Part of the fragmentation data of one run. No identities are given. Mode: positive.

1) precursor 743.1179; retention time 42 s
105.0694[16%]; 122.0966[17%]; 622.0299[100%]; 623.0325[16%]

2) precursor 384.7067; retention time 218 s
89.0597[67%]; 124.0830[57%]; 133.0870[98%]; 177.1099[76%]; 230.9563[40%]; 384.7044[100%]

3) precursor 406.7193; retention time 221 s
87.0428[8%]; 89.0600[26%]; 90.0618[8%]; 120.0786[6%]; 133.0855[38%]; 147.0391[7%]; 177.1113[28%]; 222.1416[6%]; 318.1536[7%]; 406.7184[100%]

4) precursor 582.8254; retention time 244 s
89.0592[14%]; 120.0799[4%]; 122.0621[2%]; 129.1008[6%]; 133.0862[29%]; 144.0778[13%]; 166.0896[12%]; 175.0918[2%]; 177.1122[16%]; 178.1174[3%]; 199.0924[3%]; 210.1164[5%]; 221.1366[3%]; 229.1499[2%]; 265.1663[3%]; 287.1488[2%]; 419.2272[2%]; 463.2450[2%]; 523.2701[2%]; 582.8250[100%]

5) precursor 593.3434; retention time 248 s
166.0896[5%]; 343.1717[64%]; 344.1792[83%]; 345.1863[78%]; 346.1899[13%]; 468.2573[14%]; 469.2635[13%]; 470.2731[100%]; 471.2763[24%]; 472.2787[3%]; 591.3268[5%]; 593.3422[24%]

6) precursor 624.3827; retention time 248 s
477.9982[4%]; 540.0150[11%]; 558.0273[3%]; 622.0390[100%]

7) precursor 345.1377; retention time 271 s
165.0725[15%]; 166.0779[60%]; 167.0816[12%]; 182.1065[4%]; 201.0460[100%]; 202.0494[8%]; 203.0433[19%]

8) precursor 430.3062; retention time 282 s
370.2748[5%]; 388.2867[29%]; 389.2883[10%]; 430.3074[100%]

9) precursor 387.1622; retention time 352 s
136.9220[100%]; 138.9183[5%]; 154.9331[31%]; 172.9432[6%]; 192.8795[6%]; 225.1519[4%]; 272.8337[4%]; 305.1110[28%]; 306.1112[4%]; 323.1193[16%]; 341.1299[12%]

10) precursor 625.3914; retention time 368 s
475.9935[3%]; 477.9911[4%]; 540.0065[12%]; 558.0182[4%]; 622.0286[100%]; 623.0316[24%]; 625.3918[37%]

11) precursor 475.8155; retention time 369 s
87.0454[13%]; 89.0621[79%]; 121.0671[11%]; 133.0890[100%]; 144.0800[18%]; 147.0845[57%]; 173.0987[16%]; 177.1164[39%]; 191.1114[26%]; 221.1439[13%]; 259.2106[15%]; 261.1370[25%]; 305.1653[48%]; 349.1917[39%]; 393.2191[63%]; 407.2152[15%]; 421.2312[11%]; 437.2473[52%]; 438.2509[13%]; 451.2421[35%]; 452.2453[12%]; 465.2594[13%]

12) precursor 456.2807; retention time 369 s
89.0619[13%]; 124.0841[4%]; 133.0892[16%]; 144.0804[4%]; 147.0842[12%]; 177.1174[7%]; 191.1109[5%]; 199.0982[4%]; 217.1095[4%]; 261.1367[11%]; 305.1651[15%]; 349.1899[11%]; 377.2043[3%]; 393.2186[17%]; 407.2107[3%]; 421.2306[5%]; 437.2449[14%]; 451.2394[14%]; 452.2461[3%]; 453.2685[9%]; 453.7729[7%]; 456.2791[100%]

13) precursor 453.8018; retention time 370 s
87.0470[14%]; 89.0618[84%]; 119.0892[13%]; 127.0399[14%]; 133.0886[100%]; 147.0840[92%]; 148.0875[13%]; 173.0999[27%]; 177.1164[31%]; 191.1112[48%]; 217.1101[17%]; 259.2116[16%]; 261.1354[45%]; 305.1637[48%]; 349.1915[36%]; 377.2010[15%]; 393.2191[61%]; 407.2119[34%]; 421.2294[27%]; 437.2456[39%]; 451.2417[54%]; 452.2462[18%]

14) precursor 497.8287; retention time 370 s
87.0469[10%]; 89.0621[75%]; 124.0831[12%]; 133.0892[100%]; 144.0805[22%]; 147.0838[45%]; 166.0941[11%]; 173.0995[14%]; 177.1166[47%]; 191.1111[20%]; 221.1436[10%]; 259.2122[10%]; 261.1362[12%]; 305.1632[30%]; 349.1917[28%]; 393.2175[33%]; 407.2155[11%]; 437.2452[48%]; 451.2404[19%]; 481.2722[47%]; 495.2679[31%]; 496.2711[9%]

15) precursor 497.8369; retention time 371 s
89.0636[65%]; 102.0725[12%]; 133.0912[100%]; 144.0825[16%]; 147.0863[40%]; 166.0966[10%]; 173.1024[15%]; 177.1194[45%]; 191.1138[19%]; 221.1463[11%]; 259.2158[10%]; 305.1694[19%]; 349.1960[29%]; 393.2256[30%]; 407.2216[8%]; 437.2526[46%]; 438.2533[12%]; 451.2472[18%]; 481.2788[45%]; 482.2847[15%]; 495.2748[30%]; 496.2793[9%]

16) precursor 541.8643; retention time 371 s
87.0478[11%]; 89.0633[58%]; 102.0720[11%]; 124.0857[9%]; 133.0911[100%]; 144.0826[21%]; 147.0863[21%]; 166.0963[15%]; 173.1034[10%]; 177.1189[46%]; 191.1144[13%]; 221.1473[11%]; 259.2155[10%]; 349.1968[13%]; 393.2254[22%]; 437.2528[23%]; 451.2457[9%]; 481.2803[37%]; 495.2759[15%]; 525.3078[41%]; 526.3110[12%]; 539.3029[16%]

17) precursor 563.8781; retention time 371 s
87.0475[8%]; 89.0635[61%]; 102.0715[9%]; 124.0855[10%]; 133.0910[100%]; 144.0826[23%]; 147.0856[22%]; 155.1046[12%]; 166.0965[19%]; 177.1192[53%]; 191.1141[12%]; 221.1470[18%]; 259.2164[11%]; 305.1713[10%]; 349.1945[13%]; 393.2249[21%]; 437.2540[20%]; 481.2797[26%]; 495.2766[10%]; 525.3072[33%]; 526.3129[9%]; 539.3039[15%]

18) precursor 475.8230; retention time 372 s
87.0480[18%]; 89.0637[91%]; 133.0916[100%]; 144.0847[14%]; 147.0863[48%]; 173.1006[16%]; 174.1412[14%]; 177.1196[35%]; 191.1142[19%]; 217.1158[21%]; 233.0803[20%]; 261.1432[29%]; 305.1699[37%]; 337.2875[26%]; 349.1980[40%]; 393.2244[37%]; 407.2219[22%]; 437.2540[74%]; 438.2541[14%]; 451.2505[35%]; 465.2650[17%]; 473.2911[16%]

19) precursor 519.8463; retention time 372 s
87.0465[17%]; 89.0631[78%]; 90.0667[10%]; 124.0838[11%]; 133.0904[100%]; 144.0816[39%]; 147.0845[36%]; 166.0948[11%]; 173.1011[16%]; 177.1179[52%]; 184.0793[37%]; 191.1120[11%]; 221.1445[14%]; 287.1568[11%]; 305.1662[18%]; 349.1934[33%]; 393.2200[30%]; 437.2482[32%]; 451.2414[11%]; 481.2758[55%]; 482.2800[11%]; 495.2679[26%]

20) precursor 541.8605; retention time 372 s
89.0626[86%]; 90.0595[19%]; 102.0712[16%]; 124.0844[16%]; 133.0895[100%]; 144.0801[23%]; 147.0861[27%]; 177.1171[58%]; 191.1136[15%]; 221.1450[19%]; 272.2319[43%]; 273.2337[15%]; 316.1971[16%]; 349.1960[19%]; 393.2226[27%]; 437.2498[46%]; 451.2466[15%]; 481.2750[34%]; 482.2810[15%]; 495.2772[16%]; 525.3032[51%]; 539.2985[29%]

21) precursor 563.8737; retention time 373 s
89.0631[18%]; 133.0905[31%]; 144.0819[8%]; 147.0847[7%]; 166.0939[6%]; 177.1176[14%]; 188.1081[5%]; 259.2148[4%]; 294.2131[100%]; 295.2159[18%]; 349.1915[4%]; 393.2245[4%]; 437.2478[7%]; 481.2792[8%]; 522.3228[4%]; 525.3043[8%]; 526.3084[5%]; 539.2997[6%]

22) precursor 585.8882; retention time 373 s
89.0628[15%]; 133.0905[18%]; 144.0808[9%]; 147.0838[4%]; 166.0955[6%]; 177.1188[13%]; 221.1452[3%]; 316.1955[100%]; 317.1969[16%]; 393.2214[3%]; 437.2484[4%]; 481.2789[6%]; 525.3023[6%]; 539.2997[4%]; 544.3362[4%]; 569.3304[6%]; 583.3248[3%]

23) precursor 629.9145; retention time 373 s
87.0467[19%]; 89.0635[54%]; 124.0854[13%]; 133.0900[100%]; 144.0825[23%]; 147.0869[28%]; 155.1027[20%]; 166.0967[24%]; 177.1185[76%]; 188.1071[15%]; 259.2133[13%]; 265.1701[18%]; 294.2151[16%]; 349.1947[12%]; 437.2450[14%]; 525.3066[20%]; 569.3325[29%]; 570.3309[19%]; 613.3557[27%]; 626.4152[13%]; 627.3508[15%]; 628.3530[13%]

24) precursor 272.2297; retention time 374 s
71.0879[4%]; 81.0722[8%]; 85.1036[6%]; 90.0575[100%]; 91.0602[3%]; 95.0883[21%]; 109.1042[11%]

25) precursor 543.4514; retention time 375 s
90.0576[86%]; 91.0608[3%]; 95.0882[3%]; 109.1043[3%]; 183.1795[14%]; 272.2295[100%]; 273.2330[18%]

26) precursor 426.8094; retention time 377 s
90.0563[38%]; 183.1752[4%]; 223.1413[20%]; 224.1442[4%]; 225.1550[8%]; 241.1508[14%]; 243.1672[5%]; 259.1640[4%]; 266.1833[100%]; 267.1873[21%]; 272.2247[9%]; 284.1941[73%]; 285.2006[14%]; 302.2058[21%]; 303.2077[5%]; 310.1737[98%]; 311.1791[17%]; 328.1847[54%]; 329.1861[10%]; 346.1958[4%]; 355.2319[4%]; 399.2203[7%]

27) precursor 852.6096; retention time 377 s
310.1743[15%]; 316.1906[100%]; 328.1843[10%]; 399.2220[7%]; 537.4012[4%]; 581.3912[65%]; 582.3945[22%]; 583.3972[4%]; 757.4807[9%]

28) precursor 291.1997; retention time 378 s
90.0568[4%]; 95.0858[6%]; 109.9917[6%]; 112.0384[7%]; 126.0242[4%]; 128.0038[12%]; 142.9922[10%]; 146.0134[6%]; 217.0525[10%]; 221.1241[6%]; 223.1399[30%]; 225.1559[12%]; 241.1516[21%]; 243.1667[6%]; 254.2140[12%]; 257.1481[4%]; 259.1645[8%]; 264.1686[6%]; 266.1832[100%]; 267.1859[14%]; 284.1945[68%]; 285.1983[8%]

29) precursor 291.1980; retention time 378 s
81.9966[8%]; 90.0566[5%]; 109.1028[7%]; 112.0385[7%]; 128.0026[6%]; 142.9928[6%]; 217.0519[7%]; 221.1267[5%]; 223.1394[33%]; 224.1429[4%]; 225.1503[6%]; 241.1467[23%]; 243.1662[4%]; 254.2128[5%]; 259.1628[10%]; 264.1653[11%]; 266.1802[100%]; 267.1873[8%]; 282.1800[4%]; 283.1449[5%]; 284.1922[65%]; 285.1970[6%]

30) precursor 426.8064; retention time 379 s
90.0559[32%]; 95.0851[5%]; 183.1784[6%]; 223.1388[19%]; 225.1547[9%]; 241.1503[11%]; 252.2746[5%]; 259.1586[5%]; 264.1661[5%]; 266.1812[94%]; 267.1851[17%]; 272.2241[12%]; 282.1774[5%]; 284.1923[73%]; 285.1957[15%]; 302.2010[24%]; 310.1709[100%]; 311.1749[18%]; 328.1825[44%]; 329.1866[15%]; 346.1919[5%]; 399.2215[9%]

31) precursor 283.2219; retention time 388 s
114.0257[10%]; 127.0318[8%]; 283.2206[100%]

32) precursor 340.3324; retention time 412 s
81.0708[5%]; 93.0721[4%]; 95.0853[7%]; 96.0873[4%]; 107.0872[3%]; 109.1022[11%]; 266.2852[100%]; 267.2882[17%]; 268.2992[31%]; 269.3041[4%]; 308.3073[5%]; 323.2675[5%]; 324.2762[3%]; 338.3189[13%]

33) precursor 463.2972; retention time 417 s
186.0863[1%]; 397.2365[2%]; 419.2529[12%]; 420.2538[2%]; 421.2812[2%]; 461.2867[1%]; 463.3020[100%]

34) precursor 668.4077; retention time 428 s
667.4031[100%]; 668.4046[35%]

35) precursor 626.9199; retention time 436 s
89.0601[4%]; 128.9519[8%]; 144.0774[6%]; 166.0917[8%]; 177.1162[5%]; 210.1165[4%]; 220.9334[4%]; 395.9767[4%]; 542.0232[8%]; 560.0215[4%]; 585.3771[13%]; 585.8770[8%]; 623.0357[18%]; 623.3756[4%]; 624.0338[100%]; 625.0402[14%]; 625.3932[40%]

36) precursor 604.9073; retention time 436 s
89.0590[45%]; 124.0810[76%]; 133.0876[75%]; 177.1140[100%]; 221.1390[74%]; 563.3556[58%]; 563.8572[43%]

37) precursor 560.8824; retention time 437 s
89.0590[45%]; 121.0711[17%]; 128.9559[16%]; 133.0858[100%]; 144.0774[19%]; 165.0931[15%]; 166.0918[17%]; 177.1122[36%]; 188.1015[15%]

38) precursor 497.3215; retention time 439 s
89.0607[7%]; 133.0854[13%]; 144.0757[6%]; 166.0908[5%]; 177.1108[11%]; 245.1501[5%]; 494.3084[8%]; 497.3184[100%]

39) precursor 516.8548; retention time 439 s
89.0607[44%]; 128.9526[26%]; 133.0867[100%]; 166.0866[24%]; 177.1130[50%]; 188.1033[24%]

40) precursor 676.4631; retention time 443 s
101.0605[100%]; 102.0641[9%]; 121.0645[8%]; 133.0841[8%]; 161.1351[6%]; 165.0883[7%]; 193.0878[13%]; 233.1910[31%]; 277.2188[31%]; 300.8984[6%]; 303.2331[6%]; 538.5224[7%]; 676.4604[29%]

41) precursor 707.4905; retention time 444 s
128.9495[3%]; 184.0724[9%]; 707.4929[100%]

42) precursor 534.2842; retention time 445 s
128.9528[5%]; 133.0860[5%]; 277.2250[5%]; 457.3516[7%]; 475.3062[8%]; 531.3894[69%]; 532.3876[25%]; 534.2884[100%]

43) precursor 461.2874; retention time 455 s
90.9777[4%]; 128.9551[5%]; 198.0928[3%]; 207.0324[11%]; 209.0291[3%]; 223.0655[12%]; 225.0447[7%]; 266.9986[3%]; 281.0515[17%]; 282.0531[4%]; 299.0608[7%]; 300.0599[4%]; 355.0761[5%]; 461.2892[100%]

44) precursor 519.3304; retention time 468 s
80.9485[4%]; 128.9538[4%]; 519.3311[100%]

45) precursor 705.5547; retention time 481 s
142.0281[3%]; 184.0740[9%]; 267.2347[4%]; 322.3106[7%]; 564.5331[100%]; 565.5397[42%]; 566.5502[35%]; 567.5522[11%]

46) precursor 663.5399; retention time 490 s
256.2675[3%]; 522.5258[100%]; 523.4757[17%]; 523.5287[40%]; 524.4759[5%]; 524.5349[11%]; 661.4937[4%]

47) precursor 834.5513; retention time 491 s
117.0918[5%]; 283.0211[79%]; 284.0227[9%]; 348.2860[16%]; 362.3070[8%]; 552.5411[5%]; 554.5434[5%]; 572.4999[50%]; 573.5027[18%]; 574.5164[80%]; 575.5207[32%]; 576.5249[7%]; 590.5037[6%]; 592.5270[8%]; 593.5229[8%]; 832.5330[42%]; 834.5480[100%]

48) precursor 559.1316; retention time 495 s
207.0340[4%]; 209.0309[7%]; 223.0649[16%]; 224.0653[7%]; 225.0593[7%]; 227.0397[4%]; 267.0020[4%]; 268.9984[8%]; 281.0507[7%]; 283.0519[11%]; 287.0046[4%]; 299.0604[5%]; 300.0623[4%]; 301.0632[4%]; 301.2118[8%]; 355.0712[4%]; 356.0686[9%]; 357.0683[21%]; 358.0665[5%]; 359.0690[4%]; 373.1015[5%]; 559.1315[100%]

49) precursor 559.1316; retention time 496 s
207.0309[5%]; 208.0351[3%]; 209.0311[4%]; 223.0625[17%]; 224.0646[11%]; 225.0594[11%]; 226.0486[3%]; 227.0390[7%]; 268.9987[9%]; 281.0500[6%]; 282.0550[6%]; 283.0500[6%]; 284.0533[4%]; 286.0123[3%]; 287.0084[5%]; 299.0777[3%]; 301.0577[4%]; 355.0698[7%]; 356.0778[6%]; 357.0687[25%]; 358.0702[9%]; 559.1312[100%]

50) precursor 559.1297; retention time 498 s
73.0472[7%]; 119.0853[5%]; 207.0321[8%]; 208.0315[6%]; 209.0286[8%]; 209.1225[6%]; 223.0675[7%]; 224.0640[10%]; 225.0639[14%]; 226.0426[6%]; 227.0472[9%]; 281.0530[7%]; 283.0512[7%]; 286.0105[10%]; 301.0583[5%]; 355.0686[7%]; 356.0727[20%]; 357.0705[19%]; 559.1306[100%]

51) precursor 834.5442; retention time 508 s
166.0937[4%]; 283.0185[77%]; 284.0230[5%]; 348.2872[17%]; 349.2922[4%]; 552.5438[5%]; 566.3069[7%]; 572.4973[29%]; 573.5023[15%]; 574.4445[3%]; 574.5176[100%]; 575.5223[39%]; 576.5293[6%]; 590.5142[7%]; 592.5297[7%]; 593.5244[6%]; 652.4716[5%]; 832.5316[38%]; 834.5463[72%]

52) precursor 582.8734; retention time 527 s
184.8911[8%]; 298.2361[4%]; 480.8060[6%]; 558.0146[5%]; 581.3655[42%]; 582.8713[100%]

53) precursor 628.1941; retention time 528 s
73.0467[7%]; 149.0447[8%]; 207.0326[18%]; 223.0641[47%]; 224.0648[11%]; 225.0455[12%]; 266.9996[32%]; 268.0011[9%]; 281.0519[33%]; 282.0522[8%]; 285.0109[18%]; 299.0627[23%]; 300.0634[6%]; 341.0187[16%]; 342.0176[6%]; 355.0708[100%]; 356.0707[30%]; 357.0687[18%]; 359.0290[9%]; 371.1003[16%]; 372.1017[7%]; 429.0898[8%]

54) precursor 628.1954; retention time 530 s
73.0468[13%]; 149.0461[7%]; 207.0312[23%]; 223.0650[58%]; 224.0657[13%]; 225.0469[18%]; 267.0004[43%]; 267.9993[11%]; 281.0526[46%]; 282.0522[13%]; 285.0107[25%]; 299.0643[27%]; 300.0654[6%]; 341.0190[23%]; 342.0223[12%]; 355.0705[100%]; 356.0709[40%]; 357.0679[24%]; 359.0302[10%]; 371.1023[20%]; 429.0923[8%]; 625.4001[7%]

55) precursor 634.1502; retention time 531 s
73.0442[4%]; 209.0319[6%]; 223.0664[6%]; 224.0641[4%]; 225.0474[4%]; 283.0492[5%]; 287.0102[4%]; 343.0236[5%]; 355.0664[8%]; 356.0698[14%]; 357.0702[12%]; 358.0738[15%]; 372.1006[4%]; 538.5206[5%]; 634.1501[100%]

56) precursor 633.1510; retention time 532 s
73.0453[5%]; 80.9491[4%]; 210.0316[4%]; 223.0646[14%]; 225.0619[9%]; 267.0002[4%]; 268.0030[6%]; 269.0005[5%]; 281.0552[6%]; 282.0501[4%]; 283.0473[5%]; 285.0213[4%]; 299.0667[4%]; 341.0242[5%]; 342.0154[5%]; 355.0732[9%]; 356.0763[6%]; 357.0714[13%]; 358.0693[9%]; 372.1029[6%]; 373.0994[4%]; 633.1475[100%]

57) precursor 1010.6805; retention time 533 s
215.1534[1%]; 254.2131[4%]; 255.2177[3%]; 298.2388[3%]; 666.6387[2%]; 989.6974[2%]; 990.6953[2%]; 1010.6747[100%]

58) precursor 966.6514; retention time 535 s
133.0846[1%]; 254.2094[4%]; 255.2150[4%]; 256.2227[1%]; 298.2361[1%]; 299.2307[1%]; 763.5061[1%]; 945.6545[1%]; 946.6769[2%]; 947.6883[1%]; 966.6484[100%]

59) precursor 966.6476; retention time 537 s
945.6940[3%]; 966.6510[100%]

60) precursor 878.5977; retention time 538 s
117.0916[1%]; 254.2080[1%]; 255.2173[1%]; 298.2376[1%]; 857.6042[1%]; 858.6149[2%]; 878.5964[100%]

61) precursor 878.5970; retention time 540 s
254.2119[4%]; 255.2133[3%]; 298.2417[1%]; 299.2426[1%]; 857.6068[1%]; 878.5966[100%]

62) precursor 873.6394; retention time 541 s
254.2117[100%]; 255.2186[10%]; 277.2179[10%]; 298.2368[18%]; 299.2412[9%]; 386.2862[7%]; 675.4509[10%]; 692.6503[8%]; 710.6740[6%]; 856.6195[41%]; 857.6303[23%]; 870.5612[6%]; 871.5853[7%]

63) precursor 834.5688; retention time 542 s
117.0898[1%]; 254.2117[1%]; 255.2180[1%]; 283.0169[1%]; 574.5161[1%]; 575.5157[1%]; 814.5858[1%]; 832.5342[1%]; 834.5701[100%]

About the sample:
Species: Homo sapiens
Mass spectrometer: maXis
Preparation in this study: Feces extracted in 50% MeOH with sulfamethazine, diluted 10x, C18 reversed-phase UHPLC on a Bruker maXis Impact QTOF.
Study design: Fecal samples from people with HIV who use opioids and methamphetamine were profiled by untargeted metabolomics. Each sample was run with and without a buffer, alongside blanks and standard mixes. The design mainly compares the two preparations.
Method: C18 RP-UHPLC, Bruker maXis Impact
Treatment: with buffer
Extract: 50% methanol
Material: feces
Clinical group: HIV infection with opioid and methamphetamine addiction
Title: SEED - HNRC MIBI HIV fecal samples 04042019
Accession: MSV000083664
